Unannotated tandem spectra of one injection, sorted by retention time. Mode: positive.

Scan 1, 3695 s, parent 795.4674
184.0606 [869], 185.0598 [82], 339.9984 [133], 403.4404 [405], 421.4545 [999], 523.5631 [46], 614.6606 [72], 653.6116 [67], 654.6411 [285], 670.7334 [48], 735.5960 [170], 736.6170 [92], 777.4415 [79], 778.4478 [257]

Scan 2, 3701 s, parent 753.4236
339.9787 [167], 361.3280 [439], 362.2364 [115], 364.2359 [70], 365.2173 [53], 379.3478 [999], 390.2535 [40], 392.2950 [430], 393.2692 [383], 612.6037 [52], 697.6142 [93], 734.6724 [39], 735.7804 [288], 736.4717 [316]

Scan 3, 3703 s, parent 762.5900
184.0155 [999], 185.0093 [242], 186.0372 [81], 577.5549 [277], 621.6591 [174]

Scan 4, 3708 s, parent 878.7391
579.4967 [706], 603.5657 [999], 604.2972 [38], 819.6772 [99], 861.6381 [165]

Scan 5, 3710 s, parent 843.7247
184.0258 [999], 459.3506 [36], 505.2065 [77], 680.7438 [129], 681.7478 [855], 825.7767 [286]

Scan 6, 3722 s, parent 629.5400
264.2703 [53], 267.2517 [53], 271.2325 [94], 278.3204 [39], 289.2308 [58], 327.3282 [31], 341.3102 [999], 342.2922 [400], 343.2976 [232], 345.2653 [245], 611.4501 [51]

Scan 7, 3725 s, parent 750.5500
184.0840 [73], 185.0591 [34], 359.2507 [74], 361.2899 [179], 364.2560 [999], 365.2706 [84], 366.2834 [35], 387.3119 [452], 390.2725 [756], 392.3197 [308], 609.5927 [126], 626.6031 [43], 707.6405 [43], 732.5960 [355]

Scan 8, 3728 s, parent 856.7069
183.9965 [999], 715.6896 [147], 769.5186 [35], 796.6550 [43], 797.5715 [39], 839.5670 [60]

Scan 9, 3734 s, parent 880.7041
183.9800 [999], 579.5557 [124], 580.5104 [75], 581.5418 [66], 594.4971 [56], 603.6343 [45], 604.5776 [137], 605.5826 [227], 607.5718 [46], 621.5874 [41], 739.7560 [213], 793.6044 [42], 821.7701 [158], 863.6323 [87]

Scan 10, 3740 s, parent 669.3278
277.3118 [91], 283.2088 [63], 284.1858 [35], 295.2066 [649], 311.2753 [56], 339.9661 [195], 544.5348 [118], 545.5894 [134], 613.5416 [41], 633.6234 [31], 650.6588 [999], 651.6577 [779], 652.2917 [712]

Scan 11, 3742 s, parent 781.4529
184.0082 [89], 339.9845 [137], 389.4148 [413], 392.2986 [71], 393.2614 [48], 407.4125 [999], 420.3361 [44], 640.6223 [70], 656.6515 [101], 657.7220 [57], 721.5188 [142], 722.5209 [113], 763.8567 [125], 764.4897 [253]

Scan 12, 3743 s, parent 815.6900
184.0231 [999], 392.2639 [107], 393.3132 [71], 423.4067 [40], 424.3710 [36], 476.4149 [60], 477.3920 [79], 630.5884 [139], 797.7457 [287], 798.7123 [42]

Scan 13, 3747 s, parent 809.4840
184.0417 [47], 340.0059 [115], 417.4683 [432], 435.4666 [999], 749.5776 [47], 792.4324 [181]

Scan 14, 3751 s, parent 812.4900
184.0295 [175], 207.9595 [56], 418.4689 [117], 435.4727 [62], 436.4737 [234], 438.4628 [80], 605.5886 [64], 627.6033 [999], 631.6770 [57], 725.5995 [70], 752.6458 [135], 753.6668 [90], 794.9391 [57], 795.6359 [75]

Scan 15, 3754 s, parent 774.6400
184.0077 [999], 385.2679 [75], 390.2841 [216], 633.6221 [203], 731.5425 [234], 732.5468 [47], 756.6876 [61]

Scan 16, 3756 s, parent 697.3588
305.3080 [118], 311.3331 [53], 323.2941 [532], 339.9823 [147], 573.5225 [109], 599.5349 [129], 641.5277 [68], 678.7743 [260], 680.0644 [999]

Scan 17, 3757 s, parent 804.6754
183.9904 [999], 185.0248 [35], 420.2882 [61], 533.5300 [62], 605.5585 [687], 619.5656 [89], 621.6035 [31], 663.6368 [159], 745.5700 [123], 746.5803 [34], 786.5349 [58], 787.6282 [34]

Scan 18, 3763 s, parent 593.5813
141.1297 [265], 155.1130 [292], 197.1799 [225], 211.2342 [311], 225.2716 [278], 239.2165 [277], 281.3183 [647], 297.3210 [300], 309.3630 [479], 319.3841 [484], 337.2861 [999], 575.4877 [233], 576.4464 [253], 585.1420 [988]

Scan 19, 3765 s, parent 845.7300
184.0148 [999], 184.9788 [180], 186.0880 [51], 236.0276 [43], 507.2628 [56], 585.6342 [62], 660.6231 [201], 704.7311 [430], 731.5714 [77], 786.6071 [50], 787.5823 [58], 827.0679 [54], 827.7910 [327], 828.7556 [44]

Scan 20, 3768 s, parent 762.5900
184.0335 [999], 185.0347 [229], 186.0206 [94], 378.2480 [31], 577.5660 [356], 621.6981 [90]

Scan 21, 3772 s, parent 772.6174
184.0125 [999], 194.9838 [35], 504.3990 [32], 631.6810 [221], 713.5239 [48], 729.5206 [238], 730.5031 [33], 772.6221 [58]

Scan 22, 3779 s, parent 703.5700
184.0302 [999], 339.2910 [36], 340.3470 [31], 364.2374 [150], 365.2565 [146], 685.6432 [188]

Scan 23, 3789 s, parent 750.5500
184.0139 [79], 359.2480 [84], 361.2546 [186], 364.2287 [999], 365.2205 [91], 366.2862 [35], 387.2653 [426], 387.8893 [35], 390.2476 [734], 392.2720 [293], 609.5900 [123], 626.5447 [37], 707.6199 [50], 732.5649 [354]

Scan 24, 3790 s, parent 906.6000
184.0026 [999], 577.6044 [99], 594.5251 [164], 605.6010 [212], 607.6080 [141], 646.5033 [271], 761.7146 [79], 765.8301 [82], 770.7104 [204], 819.7183 [124], 821.6309 [145], 847.8021 [261], 889.1599 [180], 889.9485 [73]

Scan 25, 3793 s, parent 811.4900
184.0596 [999], 417.4734 [372], 418.4287 [237], 419.4562 [420], 435.4570 [923], 436.4916 [618], 437.4816 [897], 626.6542 [173], 630.7590 [342], 631.7145 [325], 648.7597 [164], 751.6017 [734], 752.6096 [623], 794.5167 [421]

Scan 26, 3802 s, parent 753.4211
340.0694 [123], 361.3094 [408], 362.2404 [261], 364.2535 [158], 365.3197 [119], 379.3527 [628], 389.3898 [67], 390.2729 [80], 392.2814 [999], 393.2920 [903], 612.5628 [126], 709.6408 [43], 735.5676 [390], 736.4626 [225]

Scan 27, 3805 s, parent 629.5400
163.1401 [41], 175.0921 [31], 201.0126 [36], 267.2357 [44], 271.2420 [100], 289.2270 [58], 327.2432 [45], 341.2774 [999], 342.2942 [419], 343.3243 [221], 345.2672 [230], 346.3805 [30], 555.4836 [46], 611.4730 [51]

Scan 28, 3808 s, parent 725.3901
325.2935 [58], 333.3623 [105], 339.9669 [96], 351.3256 [403], 361.3221 [254], 362.2550 [295], 364.2258 [999], 365.2375 [919], 601.4904 [52], 627.6158 [94], 666.4958 [545], 706.7121 [50], 707.6251 [454], 708.4116 [273]

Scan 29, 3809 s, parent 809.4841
184.0164 [204], 339.9716 [114], 417.4349 [422], 435.4374 [999], 625.6456 [52], 684.6865 [48], 685.7535 [32], 749.5682 [205], 750.5633 [173], 792.3391 [213]

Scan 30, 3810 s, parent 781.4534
184.0005 [71], 339.9936 [122], 389.3989 [403], 392.2997 [76], 393.2965 [52], 407.3929 [999], 420.4149 [38], 509.4641 [63], 510.4964 [40], 640.6200 [61], 656.7578 [49], 721.5197 [130], 722.5070 [76], 764.3181 [389]

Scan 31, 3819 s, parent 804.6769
183.9841 [999], 420.3127 [56], 533.5453 [87], 547.4784 [42], 549.5542 [39], 605.5656 [557], 619.5919 [66], 663.7111 [68], 745.4721 [155], 746.5066 [38], 786.5318 [43], 787.7700 [38]

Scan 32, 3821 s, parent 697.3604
305.2715 [159], 311.3286 [81], 323.3105 [999], 339.9710 [259], 573.5806 [118], 599.5671 [104], 641.5038 [49], 678.7452 [568], 679.7046 [877], 680.3600 [872]

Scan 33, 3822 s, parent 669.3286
277.3302 [68], 283.2938 [84], 284.2853 [40], 295.2431 [746], 311.2381 [129], 312.3649 [34], 339.9158 [234], 544.5309 [157], 545.4836 [184], 613.5032 [46], 650.7167 [999], 651.6800 [934], 652.3379 [839], 660.8074 [40]

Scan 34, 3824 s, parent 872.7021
184.0380 [999], 544.5622 [34], 575.5588 [31], 590.5496 [35], 601.6480 [55], 687.6926 [143], 813.6613 [41], 854.7776 [88], 855.7543 [97]

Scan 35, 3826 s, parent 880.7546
553.4526 [40], 579.4758 [488], 581.4932 [121], 605.5885 [999], 863.6330 [193]

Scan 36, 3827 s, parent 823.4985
184.0164 [300], 339.9340 [136], 431.4709 [469], 449.4301 [999], 549.5842 [73], 550.6010 [121], 551.5661 [118], 552.6029 [96], 642.7337 [68], 682.6594 [109], 763.6904 [88], 764.6521 [83], 805.7598 [93], 806.5923 [146]

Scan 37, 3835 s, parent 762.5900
183.9932 [999], 184.9865 [248], 185.9695 [93], 378.2414 [49], 577.5490 [390], 621.6671 [46]

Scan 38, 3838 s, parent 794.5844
183.9906 [856], 495.4485 [104], 509.5757 [71], 521.5371 [181], 523.4904 [484], 535.4521 [137], 537.5700 [77], 549.5186 [191], 551.5753 [53], 653.6071 [999], 670.7318 [46], 735.5632 [381], 776.4118 [47], 777.6787 [75]

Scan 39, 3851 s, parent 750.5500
183.9970 [64], 266.2586 [34], 359.2083 [84], 361.2355 [163], 364.2217 [999], 365.2965 [72], 366.2399 [34], 387.2609 [461], 390.2590 [739], 392.2548 [300], 609.6390 [126], 626.6111 [49], 707.5115 [43], 732.5789 [320]

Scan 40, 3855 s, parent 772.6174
183.9951 [999], 600.6414 [34], 631.5879 [195], 729.5809 [174], 755.6198 [30]

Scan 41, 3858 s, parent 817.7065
184.0239 [999], 184.9291 [71], 495.4583 [135], 496.4792 [225], 544.4485 [32], 549.5434 [60], 550.5245 [127], 572.5076 [34], 632.6196 [83], 676.6959 [52], 758.5631 [41], 759.6835 [37], 799.7617 [135], 800.7197 [203]

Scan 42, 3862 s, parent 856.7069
184.0203 [999], 537.5000 [51], 547.5459 [44], 575.5257 [95], 581.5940 [51], 715.7868 [56], 769.4868 [165], 770.4905 [51], 796.6733 [46], 797.5908 [142], 798.6430 [57], 838.7883 [70], 839.8076 [187], 856.7134 [140]

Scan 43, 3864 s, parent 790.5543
184.0360 [125], 523.5005 [44], 605.6021 [999], 606.3184 [44], 649.6258 [115], 747.5497 [33]

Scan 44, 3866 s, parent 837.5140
339.9864 [86], 445.4688 [513], 463.4900 [999], 652.5816 [76], 778.7619 [88], 820.4923 [130]

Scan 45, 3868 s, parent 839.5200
95.0847 [48], 108.1204 [33], 110.8481 [34], 146.9801 [169], 184.0715 [999], 185.0755 [79], 230.7854 [35], 236.0270 [48], 292.2980 [99], 335.2127 [33], 379.7966 [33], 655.6140 [186], 656.6246 [337], 780.6182 [161]

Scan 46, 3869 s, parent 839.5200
339.9704 [150], 341.9728 [71], 445.4682 [452], 446.4826 [483], 447.4766 [470], 463.4669 [999], 464.4897 [946], 465.4826 [971], 654.5828 [373], 658.6865 [103], 779.6548 [229], 780.6548 [401], 821.5837 [209], 822.5015 [299]

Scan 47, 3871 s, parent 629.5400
163.1331 [43], 203.1165 [35], 267.2713 [62], 271.1972 [102], 289.1997 [78], 341.3028 [999], 342.2938 [434], 343.2736 [254], 345.2658 [262], 555.6080 [42], 611.4104 [44], 612.3705 [33]

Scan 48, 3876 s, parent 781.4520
184.0067 [155], 339.9861 [113], 389.3812 [465], 392.3094 [203], 393.2590 [172], 407.4155 [999], 421.3317 [89], 640.5779 [199], 656.7512 [139], 657.6963 [96], 721.5307 [261], 722.5415 [250], 763.8615 [297], 764.5455 [222]

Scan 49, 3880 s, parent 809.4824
184.0196 [633], 339.9960 [148], 417.4390 [449], 435.4205 [999], 535.4715 [105], 537.5299 [191], 538.5466 [166], 549.5262 [97], 625.5342 [134], 626.5997 [107], 684.8007 [142], 749.5552 [811], 750.5903 [627], 792.3685 [377]

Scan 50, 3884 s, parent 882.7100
184.0078 [574], 283.0287 [92], 535.5480 [219], 536.5345 [215], 537.5809 [232], 601.5986 [174], 611.5372 [84], 622.5228 [368], 623.5751 [218], 795.5865 [114], 823.7493 [97], 864.6967 [102], 865.8148 [840], 882.7075 [999]

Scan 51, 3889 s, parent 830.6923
184.0118 [999], 509.5104 [36], 549.5441 [46], 561.6067 [32], 575.5155 [36], 668.7192 [79], 689.6975 [730], 771.4661 [108], 772.5500 [40], 812.8309 [40], 813.6910 [72]

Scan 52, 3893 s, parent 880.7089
184.0132 [330], 197.0856 [184], 283.1443 [101], 535.4854 [999], 579.6329 [219], 605.7010 [268], 607.4758 [271], 621.5988 [318], 623.6403 [99], 633.7892 [184], 793.7322 [154], 821.7772 [170], 845.7947 [159], 863.7944 [912]

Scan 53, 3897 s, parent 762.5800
184.0356 [999], 185.0238 [252], 186.0162 [86], 378.3754 [36], 577.5773 [356], 621.6149 [41]

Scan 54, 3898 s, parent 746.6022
184.0079 [999], 184.9126 [35], 605.5590 [782], 703.5956 [115], 746.6111 [45]

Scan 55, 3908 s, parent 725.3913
333.3399 [124], 339.9627 [107], 351.3390 [504], 361.2623 [214], 362.2953 [278], 364.2768 [999], 365.2861 [838], 601.6107 [47], 627.6633 [93], 666.5497 [579], 682.5961 [89], 706.8307 [73], 707.7236 [459], 708.4788 [248]

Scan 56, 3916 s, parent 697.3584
305.2965 [135], 311.3130 [100], 323.2814 [999], 340.0329 [243], 387.3329 [34], 573.5645 [166], 599.6313 [133], 641.5259 [31], 678.7566 [230], 679.6893 [333], 680.4104 [861]

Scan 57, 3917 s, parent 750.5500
184.0049 [50], 359.2733 [81], 361.2578 [171], 364.2249 [999], 365.2330 [76], 366.3008 [36], 386.2723 [31], 387.2679 [428], 390.2547 [766], 392.2795 [312], 609.6234 [163], 626.5102 [42], 707.5742 [49], 732.5913 [368]

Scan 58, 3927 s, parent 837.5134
184.0285 [127], 340.0157 [104], 445.4686 [531], 463.4549 [999], 537.4937 [47], 563.5915 [47], 564.5703 [61], 577.5316 [49], 651.6103 [77], 652.5820 [680], 777.7896 [169], 778.7519 [638], 819.7800 [62], 820.6029 [134]

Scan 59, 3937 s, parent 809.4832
183.9988 [379], 339.9918 [108], 417.4519 [396], 435.4497 [999], 535.5032 [80], 536.4917 [94], 537.5073 [202], 538.5138 [134], 549.5418 [69], 550.5155 [78], 749.5435 [451], 750.5276 [295], 791.9410 [130], 792.5765 [174]

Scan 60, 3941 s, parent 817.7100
184.0035 [999], 184.9552 [50], 632.6233 [125], 676.6428 [37], 758.6149 [69], 759.6187 [89], 799.7698 [167]

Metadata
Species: Homo sapiens
Instrument: LTQ Orbitrap Velos
Preparation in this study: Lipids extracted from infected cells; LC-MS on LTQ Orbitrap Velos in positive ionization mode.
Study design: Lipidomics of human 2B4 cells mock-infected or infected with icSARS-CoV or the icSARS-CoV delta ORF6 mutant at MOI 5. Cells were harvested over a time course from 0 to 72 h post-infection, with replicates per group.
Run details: time: 24 h post-infection; material: cells; method: lipidomics, positive ionization, LTQ Orbitrap Velos; strain: 2B4; treatment: icSARS-CoV infection; dose: MOI 5
Project: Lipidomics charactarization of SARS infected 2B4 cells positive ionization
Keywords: proteomics
MassIVE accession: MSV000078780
